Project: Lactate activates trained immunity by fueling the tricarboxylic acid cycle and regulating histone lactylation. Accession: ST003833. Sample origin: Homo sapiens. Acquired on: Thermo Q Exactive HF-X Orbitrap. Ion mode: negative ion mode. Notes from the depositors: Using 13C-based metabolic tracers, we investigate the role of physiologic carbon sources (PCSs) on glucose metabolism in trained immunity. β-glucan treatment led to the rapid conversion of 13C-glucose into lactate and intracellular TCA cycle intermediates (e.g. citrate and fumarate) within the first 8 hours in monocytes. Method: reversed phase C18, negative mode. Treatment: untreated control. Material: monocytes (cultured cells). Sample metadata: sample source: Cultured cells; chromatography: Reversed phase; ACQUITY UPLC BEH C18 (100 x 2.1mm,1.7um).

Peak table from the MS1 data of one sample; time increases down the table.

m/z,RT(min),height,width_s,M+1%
134.048,13.47,7.5e3,4,-
112.938,13.48,3.3e4,1,-
96.960,13.48,5.9e4,2,-
124.041,13.48,3.8e4,2,-
88.988,13.49,9.1e4,2,-
126.031,13.49,2.7e4,6,-
98.966,13.49,4.9e3,6,-
96.970,13.50,8.1e4,3,-
145.051,13.50,8.1e3,6,-
141.986,13.50,4.8e3,19,-
101.025,13.50,4.5e4,6,-
126.031,13.51,2.8e4,3,-
118.041,13.51,6.3e3,14,-
134.048,13.52,8.0e3,4,-
96.970,13.54,7.7e4,3,-
112.938,13.54,3.9e4,4,-
101.025,13.57,4.7e4,3,-
124.041,13.57,3.8e4,2,-
111.020,13.57,3.7e4,8,-
119.035,13.57,2.7e4,2,-
130.958,13.57,1.2e4,84,-
140.987,13.57,8.6e4,4,-
112.052,13.57,7.8e4,2,-
87.009,13.57,2.3e4,14,-
147.030,13.57,1.0e4,4,-
96.970,13.58,7.4e4,9,-
112.986,13.58,4.9e4,10,-
88.988,13.58,8.5e4,4,-
101.025,13.58,4.3e4,3,-
111.020,13.58,3.6e4,2,-
126.031,13.58,2.8e4,3,5
105.020,13.58,2.6e4,22,5
133.015,13.58,2.5e4,10,-
76.970,13.58,2.4e4,1,-
124.041,13.59,4.1e4,2,-
112.938,13.59,3.5e4,2,-
116.036,13.59,2.4e4,7,-
111.009,13.59,8.9e3,26,-
102.949,13.60,3.0e4,2,-
119.035,13.60,2.3e4,2,-
